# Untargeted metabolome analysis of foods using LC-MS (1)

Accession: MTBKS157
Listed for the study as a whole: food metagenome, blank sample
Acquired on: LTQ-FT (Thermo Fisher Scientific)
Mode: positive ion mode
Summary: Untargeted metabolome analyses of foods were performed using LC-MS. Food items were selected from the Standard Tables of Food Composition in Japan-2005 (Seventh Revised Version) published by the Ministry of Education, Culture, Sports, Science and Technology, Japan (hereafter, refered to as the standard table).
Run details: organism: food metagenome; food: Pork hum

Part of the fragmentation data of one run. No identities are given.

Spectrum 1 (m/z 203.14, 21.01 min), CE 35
Strong [25-100%]: 85.939 | Weak [0-25%]: 185.005,156.867

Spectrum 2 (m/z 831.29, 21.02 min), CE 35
Strong [25-100%]: 798.352,733.305,599.888,496.339,486.851,434.390 | Weak [0-25%]: 821.601,758.693,685.601,648.962,545.139

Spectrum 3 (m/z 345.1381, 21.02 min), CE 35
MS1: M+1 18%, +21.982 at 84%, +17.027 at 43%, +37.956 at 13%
Strong [25-100%]: 330.699,329.108,328.187,309.270,213.109,183.995,183.025,146.931 | Weak [0-25%]: 340.137,337.733,329.905,324.076,248.882,166.193

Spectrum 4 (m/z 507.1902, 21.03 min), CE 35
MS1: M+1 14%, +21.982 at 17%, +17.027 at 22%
Strong [25-100%]: 498.369,475.274,464.154,424.432,344.806,182.871 | Weak [0-25%]: 500.930,482.271,476.191,434.456,414.915,409.077,395.386,359.200

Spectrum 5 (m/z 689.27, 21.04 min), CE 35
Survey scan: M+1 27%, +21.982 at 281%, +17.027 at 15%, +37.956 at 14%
Strong [25-100%]: 608.690 | Weak [0-25%]: 585.414,578.746

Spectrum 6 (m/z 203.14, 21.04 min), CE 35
Strong [25-100%]: 85.936 | Weak [0-25%]: 185.047,174.856

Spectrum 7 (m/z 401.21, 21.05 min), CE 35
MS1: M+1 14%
Strong [25-100%]: 383.331,304.206,286.091 | Weak [0-25%]: 384.289,371.348,366.425,353.198,342.202,341.177,272.140,268.191,258.102,255.232,250.093

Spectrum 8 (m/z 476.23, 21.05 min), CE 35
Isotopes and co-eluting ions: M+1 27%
Strong [25-100%]: 183.063 | Weak [0-25%]: 452.750,446.078,437.768,427.083,387.231,384.769,380.946,360.439,345.028,344.272,331.056,280.209

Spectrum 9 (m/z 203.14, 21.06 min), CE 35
Strong [25-100%]: 85.913 | Weak [0-25%]: 185.067,175.029,156.940

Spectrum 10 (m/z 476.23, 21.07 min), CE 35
Strong [25-100%]: 344.934,183.042 | Weak [0-25%]: 466.408,459.211,441.022,419.395,378.208,357.071,343.788,276.249,274.200,262.241,248.006,165.160

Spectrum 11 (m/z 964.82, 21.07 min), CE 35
Strong [25-100%]: 903.850,882.561,803.569,781.936,764.024,540.394,445.301 | Weak [0-25%]: 849.226,773.619

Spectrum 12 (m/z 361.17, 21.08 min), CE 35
Strong [25-100%]: 343.180,229.033 | Weak [0-25%]: 355.332,354.410,351.817,344.083,325.321,316.044,315.065,244.004,213.147,205.170,201.022,132.949

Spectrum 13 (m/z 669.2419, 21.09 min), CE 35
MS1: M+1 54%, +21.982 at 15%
Strong [25-100%]: 659.904,576.386,571.183,517.956,439.250 | Weak [0-25%]: 650.484,595.376,568.167,547.591,529.331,500.220,435.166,420.209,367.148

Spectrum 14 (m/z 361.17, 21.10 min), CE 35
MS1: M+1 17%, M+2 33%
Strong [25-100%]: 343.180,229.014,133.022 | Weak [0-25%]: 355.136,349.366,344.098,326.031,323.673,320.044,315.342,272.111,213.150,205.036,201.226

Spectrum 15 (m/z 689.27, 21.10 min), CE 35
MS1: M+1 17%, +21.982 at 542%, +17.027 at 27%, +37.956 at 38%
Strong [25-100%]: 672.827,671.454,659.285,630.171,629.465,591.263,583.187,540.130,527.426,509.280,463.218 | Weak [0-25%]: 672.189,351.368,345.225

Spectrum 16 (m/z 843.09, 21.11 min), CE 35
Strong [25-100%]: 777.806,753.241,497.405,261.278 | Weak [0-25%]: 657.208

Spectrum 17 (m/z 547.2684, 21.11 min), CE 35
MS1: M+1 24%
Strong [25-100%]: 530.353,529.353,528.419,400.282,399.121,286.343,203.119 | Weak [0-25%]: 538.799,512.456,482.720,427.474,381.359,366.756,229.081

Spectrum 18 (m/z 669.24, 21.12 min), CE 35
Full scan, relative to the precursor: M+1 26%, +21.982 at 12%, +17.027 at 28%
Strong [25-100%]: 571.174,562.439,557.886,553.477,517.898,487.169,469.964,413.332 | Weak [0-25%]: 656.364,651.225,572.693,506.944,324.724

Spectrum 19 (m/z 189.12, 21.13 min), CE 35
Strong [25-100%]: 171.039,143.019,85.981 | Weak [0-25%]: 160.798,159.947,141.961,118.028,72.045

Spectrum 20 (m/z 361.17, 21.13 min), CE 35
Strong [25-100%]: 343.255,229.083 | Weak [0-25%]: 344.225,325.668,314.865,304.269,243.996,205.050,201.089,133.037

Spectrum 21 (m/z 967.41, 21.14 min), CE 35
Strong [25-100%]: 840.961,794.907,425.191 | Weak [0-25%]: 766.191

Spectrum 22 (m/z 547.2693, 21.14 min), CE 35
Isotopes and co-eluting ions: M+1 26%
Strong [25-100%]: 535.724,530.321,529.400,528.471,203.047 | Weak [0-25%]: 537.242,511.045,418.422,417.268,400.382,366.958,365.093,279.086,269.237

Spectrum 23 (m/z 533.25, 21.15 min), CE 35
Strong [25-100%]: 189.115 | Weak [0-25%]: 524.188,515.029,513.894,503.605,497.321,489.131,487.211,447.415,428.430,418.414,371.136,337.257,317.380

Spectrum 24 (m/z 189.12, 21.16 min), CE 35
Strong [25-100%]: 171.013,143.029,85.959 | Weak [0-25%]: 141.908,118.044,71.985

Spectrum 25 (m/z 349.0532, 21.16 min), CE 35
Strong [25-100%]: 340.159,233.107,137.039 | Weak [0-25%]: 331.114,330.343,313.217,307.993,305.280,302.984,284.203,271.154,259.061,235.130,231.946

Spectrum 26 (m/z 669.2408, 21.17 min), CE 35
Strong [25-100%]: 604.556,570.789,558.351,538.374,323.863 | Weak [0-25%]: 481.425,402.089,389.934

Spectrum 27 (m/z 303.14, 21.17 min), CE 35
Strong [25-100%]: 285.177 | Weak [0-25%]: 297.304,229.132,109.943

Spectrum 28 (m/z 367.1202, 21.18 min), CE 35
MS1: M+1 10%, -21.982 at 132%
Strong [25-100%]: 205.055 | Weak [0-25%]: 349.090

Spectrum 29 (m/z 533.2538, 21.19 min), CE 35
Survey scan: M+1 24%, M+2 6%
Strong [25-100%]: 189.005 | Weak [0-25%]: 520.870,516.159,515.338,492.248,480.780,467.298,369.316,360.278,222.880

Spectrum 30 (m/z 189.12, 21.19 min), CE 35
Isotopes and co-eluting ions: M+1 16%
Strong [25-100%]: 170.919,142.967,85.973 | Weak [0-25%]: 160.878,160.071,141.911,117.974

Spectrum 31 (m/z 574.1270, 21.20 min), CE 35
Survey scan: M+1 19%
Strong [25-100%]: 563.701,556.320,555.386,525.051,516.507,475.735,439.036,427.219,414.344,412.127,411.285,348.220,326.394,267.882

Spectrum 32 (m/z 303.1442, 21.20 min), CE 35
Strong [25-100%]: 285.176 | Weak [0-25%]: 229.098,137.957,110.062

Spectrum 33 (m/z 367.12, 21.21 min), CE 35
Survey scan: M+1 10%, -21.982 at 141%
Strong [25-100%]: 205.077 | Weak [0-25%]: 349.112

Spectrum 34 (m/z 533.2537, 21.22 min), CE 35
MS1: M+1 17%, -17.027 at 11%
Strong [25-100%]: 189.113 | Weak [0-25%]: 524.944,515.182,497.416,452.253,400.404,395.389,348.911,329.185

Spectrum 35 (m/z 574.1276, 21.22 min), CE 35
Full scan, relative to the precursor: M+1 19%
Strong [25-100%]: 556.151,555.518,531.267,439.108,411.217,407.854,330.188 | Weak [0-25%]: 462.221,452.092,410.077,384.992,383.070,327.162,227.020

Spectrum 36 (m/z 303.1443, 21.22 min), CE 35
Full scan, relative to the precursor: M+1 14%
Strong [25-100%]: 285.138 | Weak [0-25%]: 229.173,137.941,109.858

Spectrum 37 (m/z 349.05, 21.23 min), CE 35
Strong [25-100%]: 136.987 | Weak [0-25%]: 313.226,305.302,283.181,244.112,232.951,228.288,119.022

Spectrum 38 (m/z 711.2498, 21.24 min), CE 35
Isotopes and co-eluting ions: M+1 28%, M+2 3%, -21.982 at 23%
Strong [25-100%]: 655.390,367.218 | Weak [0-25%]: 675.402,595.795

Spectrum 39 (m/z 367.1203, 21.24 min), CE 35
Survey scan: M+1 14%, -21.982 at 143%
Strong [25-100%]: 204.992 | Weak [0-25%]: 349.239,348.282

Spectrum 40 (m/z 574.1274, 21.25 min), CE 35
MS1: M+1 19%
Strong [25-100%]: 439.109,390.679,227.142,173.142 | Weak [0-25%]: 565.392,538.969,475.395,473.953,468.088,458.456,411.196,348.277,330.076,192.917

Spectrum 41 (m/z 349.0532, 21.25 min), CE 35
Strong [25-100%]: 233.027,137.033 | Weak [0-25%]: 338.126,331.280,263.278,228.780,215.906,215.077,203.151,118.997,109.997

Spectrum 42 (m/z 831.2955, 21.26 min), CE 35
Strong [25-100%]: 712.729,672.354,323.255,296.995

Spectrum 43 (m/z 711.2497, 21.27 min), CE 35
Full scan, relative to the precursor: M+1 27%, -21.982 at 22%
Strong [25-100%]: 367.189 | Weak [0-25%]: 632.919,590.591,575.231,570.172,348.902

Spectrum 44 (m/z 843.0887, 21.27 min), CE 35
Strong [25-100%]: 824.591,748.036,745.338,744.096,713.156,497.108

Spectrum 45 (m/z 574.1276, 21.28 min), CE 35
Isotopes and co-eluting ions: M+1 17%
Strong [25-100%]: 565.533,544.597,526.128,481.832,477.253,438.932,403.000,353.142,348.280,346.332,248.121,244.874,227.214 | Weak [0-25%]: 531.546

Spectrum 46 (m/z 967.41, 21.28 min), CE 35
Strong [25-100%]: 958.427,834.360,623.199

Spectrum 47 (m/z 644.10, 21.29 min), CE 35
Strong [25-100%]: 546.170,533.140 | Weak [0-25%]: 626.749,323.071,306.287

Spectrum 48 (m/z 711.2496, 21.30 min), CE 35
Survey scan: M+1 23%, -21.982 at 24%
Strong [25-100%]: 367.244 | Weak [0-25%]: 623.558,566.752,505.154,405.494,219.170

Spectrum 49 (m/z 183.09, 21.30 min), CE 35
Strong [25-100%]: 164.982,146.892 | Weak [0-25%]: 141.863,128.970

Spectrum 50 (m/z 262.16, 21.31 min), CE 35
Strong [25-100%]: 144.916,84.894 | Weak [0-25%]: 244.137,204.033,202.994,185.079,148.017

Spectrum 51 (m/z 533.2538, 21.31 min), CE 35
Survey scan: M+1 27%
Strong [25-100%]: 525.789,516.022,362.116,190.040,189.163 | Weak [0-25%]: 524.571,517.414,498.282,491.522,490.353,484.656,443.007,415.901,318.308

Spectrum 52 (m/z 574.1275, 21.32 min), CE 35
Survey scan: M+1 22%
Strong [25-100%]: 541.177,462.408,440.241,439.109,420.738,348.238,330.223,227.071 | Weak [0-25%]: 556.459,409.178,324.822,306.782,210.777,209.126

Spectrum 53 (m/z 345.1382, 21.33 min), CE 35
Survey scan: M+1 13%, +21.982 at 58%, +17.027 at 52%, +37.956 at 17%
Strong [25-100%]: 182.978 | Weak [0-25%]: 335.796,327.212,211.106,189.209,184.151,164.916,147.038,132.013,117.020,111.854

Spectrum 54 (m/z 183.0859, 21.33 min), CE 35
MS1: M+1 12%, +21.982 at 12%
Strong [25-100%]: 164.949,146.891 | Weak [0-25%]: 128.980

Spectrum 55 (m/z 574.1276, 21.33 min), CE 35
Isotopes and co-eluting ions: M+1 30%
Strong [25-100%]: 557.269,493.692,462.138,439.094,433.707,348.302,330.155,227.154 | Weak [0-25%]: 555.330,531.509,440.205,244.961,228.158,213.233

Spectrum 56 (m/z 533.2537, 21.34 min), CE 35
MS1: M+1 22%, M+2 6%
Strong [25-100%]: 362.243,189.115 | Weak [0-25%]: 524.635,517.178,516.357,507.906,477.890,403.321,401.320,384.026,352.268,328.372,190.147

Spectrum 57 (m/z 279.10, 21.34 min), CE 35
Strong [25-100%]: 261.056 | Weak [0-25%]: 262.185,135.855,115.888

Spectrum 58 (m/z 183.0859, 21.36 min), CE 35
Strong [25-100%]: 164.919,146.927 | Weak [0-25%]: 141.946,128.955

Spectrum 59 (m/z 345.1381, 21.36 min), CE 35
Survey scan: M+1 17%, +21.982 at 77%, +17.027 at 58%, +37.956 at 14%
Strong [25-100%]: 327.743,307.706,304.182,182.999 | Weak [0-25%]: 337.271,330.240,301.201,275.062,243.901,232.234,199.219,146.939,121.976

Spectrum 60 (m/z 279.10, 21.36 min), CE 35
Strong [25-100%]: 261.041 | Weak [0-25%]: 262.147,204.957,135.999,115.926

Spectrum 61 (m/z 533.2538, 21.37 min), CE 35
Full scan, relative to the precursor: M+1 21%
Strong [25-100%]: 524.806,189.219 | Weak [0-25%]: 429.337,361.852,190.080,187.111

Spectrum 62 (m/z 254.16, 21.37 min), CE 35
Strong [25-100%]: 237.095,195.143,194.084 | Weak [0-25%]: 220.225,212.027

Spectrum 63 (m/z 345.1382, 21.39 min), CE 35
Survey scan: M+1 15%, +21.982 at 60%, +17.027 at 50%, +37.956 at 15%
Strong [25-100%]: 183.020 | Weak [0-25%]: 335.707,326.923,243.125,199.191,165.000

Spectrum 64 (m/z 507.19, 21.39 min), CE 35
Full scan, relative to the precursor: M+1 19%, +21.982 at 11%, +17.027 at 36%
Strong [25-100%]: 500.784,498.338,488.881,409.289,344.780,182.927 | Weak [0-25%]: 495.255,482.758,392.155,358.012,354.065,328.254,282.999,248.058

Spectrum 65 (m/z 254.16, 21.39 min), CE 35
Strong [25-100%]: 237.083,195.149,194.089 | Weak [0-25%]: 212.214

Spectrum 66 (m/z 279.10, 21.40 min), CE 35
Strong [25-100%]: 261.108 | Weak [0-25%]: 262.057,135.959,115.993

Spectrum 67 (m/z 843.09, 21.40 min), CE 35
Strong [25-100%]: 744.229,438.075,345.639

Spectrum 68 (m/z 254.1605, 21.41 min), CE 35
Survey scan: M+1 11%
Strong [25-100%]: 237.183,195.075,194.110 | Weak [0-25%]: 220.031,212.068

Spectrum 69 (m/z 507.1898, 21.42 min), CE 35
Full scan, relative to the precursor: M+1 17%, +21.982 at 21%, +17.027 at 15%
Strong [25-100%]: 498.206,344.336,183.100 | Weak [0-25%]: 475.398,473.255,470.691,425.394,408.852,371.117,354.422,345.161,339.344,254.089,164.954

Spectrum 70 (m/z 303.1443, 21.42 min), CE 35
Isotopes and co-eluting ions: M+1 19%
Strong [25-100%]: 286.090 | Weak [0-25%]: 298.020,287.187,258.147,229.093

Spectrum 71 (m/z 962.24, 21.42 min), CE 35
Strong [25-100%]: 814.943,782.724,618.150,600.474,599.538,484.291

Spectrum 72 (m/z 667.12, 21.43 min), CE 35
Strong [25-100%]: 569.352,556.117 | Weak [0-25%]: 650.129,649.350,582.602,532.110,504.885,496.947,434.262,320.024,306.258

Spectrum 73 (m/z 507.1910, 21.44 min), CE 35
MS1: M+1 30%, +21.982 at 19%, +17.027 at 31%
Strong [25-100%]: 497.900,489.340,488.560,470.228,448.729,426.347,362.774,354.178,344.676,333.248,183.139,151.927 | Weak [0-25%]: 490.380,427.968

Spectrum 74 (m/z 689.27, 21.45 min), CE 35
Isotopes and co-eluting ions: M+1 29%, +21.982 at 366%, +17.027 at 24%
Strong [25-100%]: 672.857,671.405,625.366,591.386,456.477,420.799,365.315 | Weak [0-25%]: 668.078,577.340,551.128,347.360,345.375

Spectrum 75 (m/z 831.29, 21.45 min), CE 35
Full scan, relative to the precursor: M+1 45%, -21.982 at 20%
Strong [25-100%]: 367.153 | Weak [0-25%]: 813.751,811.094,670.985

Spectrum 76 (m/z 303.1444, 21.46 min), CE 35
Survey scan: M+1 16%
Strong [25-100%]: 286.177 | Weak [0-25%]: 285.281,258.312,229.066,109.985

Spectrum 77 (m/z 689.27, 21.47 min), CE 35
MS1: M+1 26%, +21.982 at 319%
Strong [25-100%]: 671.201,669.277,639.432,591.197,578.297,556.503,464.503 | Weak [0-25%]: 614.077,609.580,527.542,507.005,505.860,456.743,413.175

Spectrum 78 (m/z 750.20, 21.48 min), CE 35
Strong [25-100%]: 731.972,652.119,586.886,570.304,555.259,527.609,497.935,414.181 | Weak [0-25%]: 406.093

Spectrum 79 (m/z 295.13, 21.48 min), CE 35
Strong [25-100%]: 277.201,147.930,119.884 | Weak [0-25%]: 288.039,282.702,278.166,260.164,259.224,249.155,241.047,129.966,101.959

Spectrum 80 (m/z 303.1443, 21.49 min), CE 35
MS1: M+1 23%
Strong [25-100%]: 286.140 | Weak [0-25%]: 285.262,228.937,156.178

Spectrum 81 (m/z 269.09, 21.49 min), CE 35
Strong [25-100%]: 251.228,233.201,165.147,155.917,136.968 | Weak [0-25%]: 260.716,219.018,215.116,213.146,191.027,187.234,172.155,137.908,125.019

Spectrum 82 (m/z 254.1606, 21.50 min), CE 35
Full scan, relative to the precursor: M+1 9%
Strong [25-100%]: 238.134,237.148,196.089,195.111,194.119 | Weak [0-25%]: 221.110,213.116

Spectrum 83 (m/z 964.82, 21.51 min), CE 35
Strong [25-100%]: 958.593,381.421 | Weak [0-25%]: 866.442

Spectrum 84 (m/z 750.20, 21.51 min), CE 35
Strong [25-100%]: 614.833,570.091,357.272 | Weak [0-25%]: 652.324

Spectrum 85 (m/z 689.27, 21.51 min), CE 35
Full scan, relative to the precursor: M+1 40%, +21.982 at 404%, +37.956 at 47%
Strong [25-100%]: 671.709,591.279,571.735,554.103,527.233,522.420,440.951,440.027,421.211 | Weak [0-25%]: 555.928,410.215

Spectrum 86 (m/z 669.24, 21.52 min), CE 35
Strong [25-100%]: 651.151,634.139,570.964,558.705,558.054,538.242,518.173,506.962,324.903,323.758,306.150 | Weak [0-25%]: 633.412,620.472,619.779

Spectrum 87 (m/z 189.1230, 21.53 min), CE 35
Strong [25-100%]: 85.887 | Weak [0-25%]: 170.986,142.927,118.041

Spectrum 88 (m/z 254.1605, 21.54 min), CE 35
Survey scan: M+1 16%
Strong [25-100%]: 238.179,237.102,196.166,195.124,194.123 | Weak [0-25%]: 220.039,212.208

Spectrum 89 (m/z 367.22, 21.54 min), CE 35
Strong [25-100%]: 205.045 | Weak [0-25%]: 350.759,349.405,314.348,310.215,254.099,205.954

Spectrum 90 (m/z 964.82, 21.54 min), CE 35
Strong [25-100%]: 851.305,690.827,615.362,446.068,336.920

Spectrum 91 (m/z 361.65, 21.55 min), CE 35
Strong [25-100%]: 353.073,304.307,284.162 | Weak [0-25%]: 353.796,345.098,344.240,343.353,302.081,285.144,274.324,244.108,229.164,211.139,146.952
